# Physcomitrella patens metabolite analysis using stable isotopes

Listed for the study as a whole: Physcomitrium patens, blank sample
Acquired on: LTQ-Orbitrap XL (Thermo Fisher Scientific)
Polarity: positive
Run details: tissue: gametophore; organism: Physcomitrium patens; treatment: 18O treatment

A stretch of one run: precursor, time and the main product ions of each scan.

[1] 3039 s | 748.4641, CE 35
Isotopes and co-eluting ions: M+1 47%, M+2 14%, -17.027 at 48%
mass_to_charge: [265.209, 547.188, 551.359, 568.448, 569.055, 663.317, 664.330, 713.128, 729.862, 730.717]
h: [8, 7, 18, 27, 94, 34, 11, 25, 14, 100]

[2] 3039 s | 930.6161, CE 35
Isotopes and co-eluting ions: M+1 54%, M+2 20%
mass_to_charge: [337.367, 571.477, 589.516, 593.622, 635.322, 782.231, 823.951, 832.456, 911.634, 912.688]
h: [14, 27, 100, 14, 14, 9, 13, 9, 34, 10]

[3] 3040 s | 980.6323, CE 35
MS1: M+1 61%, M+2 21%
mass_to_charge: [485.222, 612.295, 639.533, 670.010, 672.747, 724.527, 803.444, 879.752, 891.420, 919.921]
h: [100, 71, 55, 72, 71, 45, 56, 60, 49, 51]

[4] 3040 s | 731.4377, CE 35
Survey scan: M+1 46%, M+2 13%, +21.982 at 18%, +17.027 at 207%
mass_to_charge: [521.364, 529.147, 545.053, 569.447, 573.617, 693.945, 695.342, 712.644, 713.393, 714.213]
h: [52, 20, 12, 20, 33, 11, 52, 32, 100, 13]

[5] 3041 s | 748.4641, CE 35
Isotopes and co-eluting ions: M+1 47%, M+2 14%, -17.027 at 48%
mass_to_charge: [467.475, 518.513, 549.131, 612.238, 664.417, 689.298, 716.758, 729.433, 730.296, 731.692]
h: [27, 23, 46, 22, 100, 21, 41, 35, 41, 21]

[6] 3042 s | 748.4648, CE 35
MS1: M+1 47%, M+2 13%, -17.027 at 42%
mass_to_charge: [265.199, 547.263, 551.251, 568.879, 663.241, 664.398, 713.095, 728.943, 729.867, 730.677]
h: [8, 9, 19, 100, 40, 17, 17, 4, 20, 74]

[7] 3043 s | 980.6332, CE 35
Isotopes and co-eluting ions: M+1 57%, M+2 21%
mass_to_charge: [514.351, 618.237, 669.191, 685.158, 686.978, 698.320, 725.919, 815.415, 861.634, 865.262]
h: [40, 45, 100, 78, 69, 45, 56, 64, 79, 83]

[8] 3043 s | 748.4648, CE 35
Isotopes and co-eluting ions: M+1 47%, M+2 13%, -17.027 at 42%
mass_to_charge: [464.314, 528.482, 559.422, 576.529, 664.608, 665.656, 717.381, 730.407, 731.368, 732.553]
h: [60, 55, 63, 66, 69, 89, 73, 72, 100, 50]

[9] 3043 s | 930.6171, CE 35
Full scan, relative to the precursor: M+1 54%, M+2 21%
mass_to_charge: [337.838, 571.236, 572.476, 589.468, 590.477, 733.208, 844.679, 874.006, 911.494, 913.591]
h: [12, 25, 22, 100, 36, 14, 12, 14, 20, 16]

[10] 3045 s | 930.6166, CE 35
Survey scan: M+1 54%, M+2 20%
mass_to_charge: [337.316, 571.402, 589.407, 733.328]
h: [7, 27, 100, 5]

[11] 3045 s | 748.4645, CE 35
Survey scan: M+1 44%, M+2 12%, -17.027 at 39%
mass_to_charge: [491.420, 547.357, 548.279, 569.323, 663.192, 664.444, 688.502, 701.955, 729.628, 730.642]
h: [32, 21, 41, 13, 100, 20, 9, 12, 51, 46]

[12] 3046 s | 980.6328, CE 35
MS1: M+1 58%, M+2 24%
mass_to_charge: [639.230, 640.008, 659.618, 669.815, 709.154, 755.246, 787.540, 818.359, 918.625, 961.835]
h: [98, 42, 63, 52, 49, 54, 41, 100, 69, 99]

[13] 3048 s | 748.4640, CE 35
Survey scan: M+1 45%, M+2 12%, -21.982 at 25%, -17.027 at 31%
mass_to_charge: [491.831, 497.701, 547.913, 548.580, 605.904, 663.001, 663.650, 664.437, 699.410, 730.571]
h: [44, 43, 67, 44, 22, 100, 87, 50, 44, 32]

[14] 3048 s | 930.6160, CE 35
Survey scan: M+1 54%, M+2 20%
mass_to_charge: [309.302, 337.218, 571.505, 572.401, 589.400, 590.623, 841.661, 902.401, 912.503, 913.780]
h: [8, 23, 30, 9, 100, 16, 15, 10, 22, 23]

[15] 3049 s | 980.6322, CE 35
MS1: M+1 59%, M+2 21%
mass_to_charge: [602.777, 649.511, 687.741, 861.415, 881.779, 920.645, 921.855, 946.065, 959.466, 962.607]
h: [42, 47, 74, 42, 54, 53, 42, 50, 67, 100]

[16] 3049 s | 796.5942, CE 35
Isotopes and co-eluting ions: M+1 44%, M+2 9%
mass_to_charge: [337.382, 496.319, 599.223, 617.432, 729.228, 747.215, 761.130, 777.413, 778.317, 779.063]
h: [36, 16, 43, 100, 24, 20, 28, 18, 36, 31]

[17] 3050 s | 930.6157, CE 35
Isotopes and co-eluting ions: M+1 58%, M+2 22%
mass_to_charge: [337.322, 571.509, 589.365, 733.194]
h: [6, 30, 100, 8]

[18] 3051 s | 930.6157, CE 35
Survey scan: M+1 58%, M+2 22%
mass_to_charge: [337.269, 570.970, 571.667, 589.398, 590.479, 733.004, 750.318, 795.630, 912.564, 913.595]
h: [14, 18, 57, 100, 49, 18, 18, 15, 31, 20]

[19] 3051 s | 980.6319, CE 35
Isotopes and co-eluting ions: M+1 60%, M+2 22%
mass_to_charge: [315.153, 354.745, 639.445, 671.476, 686.132, 800.692, 861.917, 868.710, 894.486, 962.717]
h: [49, 100, 41, 56, 78, 41, 43, 43, 41, 40]

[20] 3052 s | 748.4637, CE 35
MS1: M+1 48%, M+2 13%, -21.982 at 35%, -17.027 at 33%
mass_to_charge: [394.313, 491.348, 547.339, 548.060, 573.593, 663.225, 664.207, 678.743, 729.510, 730.462]
h: [10, 18, 17, 15, 9, 100, 12, 8, 19, 12]

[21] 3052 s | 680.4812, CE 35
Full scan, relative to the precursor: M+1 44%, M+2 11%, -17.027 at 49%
mass_to_charge: [375.099, 399.297, 409.094, 461.462, 593.279, 602.477, 645.214, 661.844, 662.901, 663.564]
h: [12, 31, 19, 21, 21, 11, 17, 29, 100, 33]

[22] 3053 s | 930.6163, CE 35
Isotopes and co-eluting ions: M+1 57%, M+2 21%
mass_to_charge: [337.200, 571.435, 589.391, 733.360]
h: [7, 26, 100, 7]

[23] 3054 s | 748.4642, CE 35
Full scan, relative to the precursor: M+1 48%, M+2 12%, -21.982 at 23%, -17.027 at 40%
mass_to_charge: [491.063, 497.309, 547.164, 548.205, 663.276, 664.140, 699.193, 712.022, 729.527, 730.491]
h: [18, 12, 34, 34, 100, 25, 11, 14, 36, 33]

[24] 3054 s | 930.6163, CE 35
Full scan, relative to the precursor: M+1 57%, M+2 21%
mass_to_charge: [338.386, 434.256, 571.354, 589.282, 590.542, 751.446, 789.451, 885.887, 912.984, 913.849]
h: [18, 20, 25, 100, 41, 14, 15, 14, 16, 20]

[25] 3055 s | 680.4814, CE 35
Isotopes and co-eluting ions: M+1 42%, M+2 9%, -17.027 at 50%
mass_to_charge: [394.280, 401.372, 477.273, 623.261, 630.611, 631.566, 648.801, 649.517, 662.133, 663.253]
h: [15, 12, 11, 21, 11, 12, 27, 53, 68, 100]

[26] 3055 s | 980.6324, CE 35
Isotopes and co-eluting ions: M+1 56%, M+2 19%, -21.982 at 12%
mass_to_charge: [465.178, 639.614, 649.693, 657.600, 681.229, 727.542, 913.939, 943.579, 948.142, 962.720]
h: [47, 46, 47, 53, 34, 100, 81, 33, 34, 33]

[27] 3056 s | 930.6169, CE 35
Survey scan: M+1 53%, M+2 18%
mass_to_charge: [337.305, 571.492, 589.411, 733.450]
h: [6, 26, 100, 6]

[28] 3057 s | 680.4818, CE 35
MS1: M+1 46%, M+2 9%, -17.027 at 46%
mass_to_charge: [417.176, 593.024, 593.689, 623.222, 645.032, 649.279, 660.451, 661.443, 662.291, 663.112]
h: [18, 9, 18, 14, 12, 100, 12, 14, 29, 81]

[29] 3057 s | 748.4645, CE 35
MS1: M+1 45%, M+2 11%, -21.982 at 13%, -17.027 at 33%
mass_to_charge: [431.113, 491.497, 492.458, 497.344, 547.391, 548.233, 663.331, 664.441, 729.256, 730.127]
h: [8, 18, 7, 10, 19, 49, 100, 42, 29, 15]

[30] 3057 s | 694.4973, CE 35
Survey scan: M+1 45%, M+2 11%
mass_to_charge: [607.277, 663.248]
h: [5, 100]

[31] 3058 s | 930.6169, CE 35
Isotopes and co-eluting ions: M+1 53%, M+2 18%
mass_to_charge: [448.551, 562.531, 572.650, 589.333, 590.701, 758.696, 868.605, 869.986, 912.313, 913.443]
h: [31, 36, 32, 83, 100, 43, 36, 31, 61, 32]

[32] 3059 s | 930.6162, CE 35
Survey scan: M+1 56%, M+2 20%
mass_to_charge: [337.348, 571.456, 589.390, 733.399]
h: [6, 26, 100, 6]

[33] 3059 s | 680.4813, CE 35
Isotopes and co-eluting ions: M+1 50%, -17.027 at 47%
mass_to_charge: [281.175, 563.606, 593.263, 623.769, 624.470, 630.326, 642.929, 649.080, 661.919, 663.217]
h: [6, 7, 10, 8, 9, 7, 7, 48, 32, 100]

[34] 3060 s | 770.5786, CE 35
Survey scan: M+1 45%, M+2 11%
mass_to_charge: [313.367, 513.256, 571.469, 573.390, 591.236, 608.445, 658.627, 669.322, 703.188, 735.146]
h: [27, 9, 12, 21, 100, 10, 11, 9, 9, 25]

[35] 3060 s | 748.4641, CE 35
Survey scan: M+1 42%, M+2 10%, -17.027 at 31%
mass_to_charge: [491.418, 547.096, 548.179, 663.139, 664.104, 664.747, 717.198, 729.191, 730.290, 731.262]
h: [100, 21, 57, 81, 51, 29, 22, 27, 77, 25]

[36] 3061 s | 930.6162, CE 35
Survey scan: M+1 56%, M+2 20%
mass_to_charge: [505.886, 571.426, 589.577, 590.616, 635.177, 815.815, 893.037, 894.965, 911.723, 913.312]
h: [30, 65, 100, 91, 27, 25, 33, 37, 78, 35]

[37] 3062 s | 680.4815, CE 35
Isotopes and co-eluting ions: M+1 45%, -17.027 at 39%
mass_to_charge: [663.219]
h: [100]

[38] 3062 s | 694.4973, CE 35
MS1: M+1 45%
mass_to_charge: [607.279, 663.296]
h: [5, 100]

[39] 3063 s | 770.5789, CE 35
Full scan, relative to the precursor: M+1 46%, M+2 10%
mass_to_charge: [313.380, 573.611, 591.259, 658.496, 703.087, 717.048, 734.676, 751.685, 752.653, 753.477]
h: [29, 23, 100, 15, 12, 10, 14, 22, 19, 8]

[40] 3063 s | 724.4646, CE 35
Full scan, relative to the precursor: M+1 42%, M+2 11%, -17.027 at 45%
mass_to_charge: [595.414, 610.998, 625.096, 639.559, 642.181, 664.388, 679.576, 705.415, 706.138, 707.044]
h: [33, 21, 17, 18, 18, 16, 17, 100, 79, 28]

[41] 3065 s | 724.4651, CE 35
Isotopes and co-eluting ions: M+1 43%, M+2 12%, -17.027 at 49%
mass_to_charge: [527.365, 544.285, 545.090, 595.420, 689.039, 705.602, 706.216, 706.891]
h: [24, 17, 67, 7, 33, 19, 18, 100]

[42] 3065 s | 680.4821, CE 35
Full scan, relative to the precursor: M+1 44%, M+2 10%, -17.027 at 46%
mass_to_charge: [353.223, 606.746, 613.275, 624.262, 631.316, 649.204, 659.427, 661.329, 662.641, 663.400]
h: [8, 7, 9, 7, 17, 50, 11, 17, 57, 100]

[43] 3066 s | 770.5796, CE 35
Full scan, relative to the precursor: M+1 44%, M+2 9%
mass_to_charge: [295.118, 313.241, 335.349, 573.450, 590.636, 591.409, 717.473, 735.330, 752.379, 753.479]
h: [6, 25, 25, 59, 11, 100, 9, 9, 24, 18]

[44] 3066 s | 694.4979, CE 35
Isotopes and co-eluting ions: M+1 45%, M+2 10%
mass_to_charge: [607.259, 663.277]
h: [5, 100]

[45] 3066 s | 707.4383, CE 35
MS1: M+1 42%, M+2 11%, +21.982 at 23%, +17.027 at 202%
mass_to_charge: [283.275, 527.356, 544.892, 594.622, 595.481, 619.183, 663.415, 671.418, 675.484, 689.385]
h: [41, 9, 11, 19, 100, 17, 15, 11, 17, 17]

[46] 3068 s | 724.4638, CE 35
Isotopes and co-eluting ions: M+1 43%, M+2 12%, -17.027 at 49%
mass_to_charge: [527.458, 544.866, 595.333, 688.602, 689.217, 705.420, 706.065, 706.865]
h: [21, 77, 9, 9, 20, 19, 20, 100]

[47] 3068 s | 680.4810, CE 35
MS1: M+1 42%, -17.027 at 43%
mass_to_charge: [339.324, 593.404, 619.320, 627.166, 631.623, 635.140, 649.029, 661.287, 662.392, 663.243]
h: [9, 8, 9, 13, 8, 10, 48, 9, 54, 100]

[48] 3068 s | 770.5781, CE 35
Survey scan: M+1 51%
mass_to_charge: [261.096, 313.298, 335.317, 507.435, 573.424, 591.287, 696.199, 735.169, 752.158, 752.985]
h: [6, 39, 26, 8, 25, 100, 6, 22, 23, 10]

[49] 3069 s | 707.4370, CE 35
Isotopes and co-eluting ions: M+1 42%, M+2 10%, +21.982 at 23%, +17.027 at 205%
mass_to_charge: [283.259, 284.283, 525.308, 527.446, 545.032, 595.426, 661.483, 688.556, 689.400, 690.202]
h: [25, 8, 27, 8, 9, 100, 9, 24, 10, 7]

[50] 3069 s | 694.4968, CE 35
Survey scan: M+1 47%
mass_to_charge: [607.256, 663.213]
h: [5, 100]

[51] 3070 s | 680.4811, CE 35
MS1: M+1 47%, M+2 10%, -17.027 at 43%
mass_to_charge: [663.291]
h: [100]

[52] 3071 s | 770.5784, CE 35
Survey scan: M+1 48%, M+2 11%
mass_to_charge: [335.220, 434.787, 573.295, 591.265, 598.435, 658.562, 713.042, 735.548, 751.537, 752.645]
h: [24, 7, 63, 100, 10, 10, 10, 9, 16, 18]

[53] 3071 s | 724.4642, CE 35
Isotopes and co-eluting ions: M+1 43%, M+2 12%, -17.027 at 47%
mass_to_charge: [474.409, 505.464, 564.536, 662.883, 663.588, 674.028, 679.062, 688.857, 705.842, 706.630]
h: [36, 44, 31, 56, 59, 47, 43, 38, 100, 70]

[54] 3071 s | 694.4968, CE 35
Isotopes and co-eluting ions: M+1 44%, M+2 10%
mass_to_charge: [607.272, 663.221]
h: [5, 100]

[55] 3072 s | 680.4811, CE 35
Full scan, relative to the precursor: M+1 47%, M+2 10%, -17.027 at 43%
mass_to_charge: [429.316, 437.352, 519.622, 599.555, 607.324, 621.552, 650.460, 663.081, 663.787, 664.427]
h: [14, 15, 19, 22, 14, 18, 30, 100, 48, 27]

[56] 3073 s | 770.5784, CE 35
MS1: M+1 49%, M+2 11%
mass_to_charge: [313.346, 335.227, 573.480, 589.382, 590.633, 591.265, 735.483]
h: [27, 23, 30, 6, 20, 100, 6]

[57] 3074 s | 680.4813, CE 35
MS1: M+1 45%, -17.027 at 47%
mass_to_charge: [291.220, 325.049, 393.240, 407.217, 423.196, 593.051, 649.057, 661.385, 662.437, 663.295]
h: [7, 6, 6, 5, 7, 11, 17, 22, 38, 100]

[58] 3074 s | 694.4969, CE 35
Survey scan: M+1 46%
mass_to_charge: [607.266, 663.271]
h: [5, 100]

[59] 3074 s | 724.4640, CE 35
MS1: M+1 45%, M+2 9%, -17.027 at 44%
mass_to_charge: [443.301, 492.490, 535.467, 607.450, 612.415, 634.214, 663.384, 664.160, 706.079, 707.120]
h: [23, 23, 27, 67, 36, 37, 68, 31, 100, 68]

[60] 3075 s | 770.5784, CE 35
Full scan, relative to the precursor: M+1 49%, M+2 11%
mass_to_charge: [253.002, 574.526, 590.863, 592.337, 595.703, 708.834, 735.563, 736.640, 753.325, 754.362]
h: [18, 43, 23, 100, 27, 19, 19, 31, 48, 20]
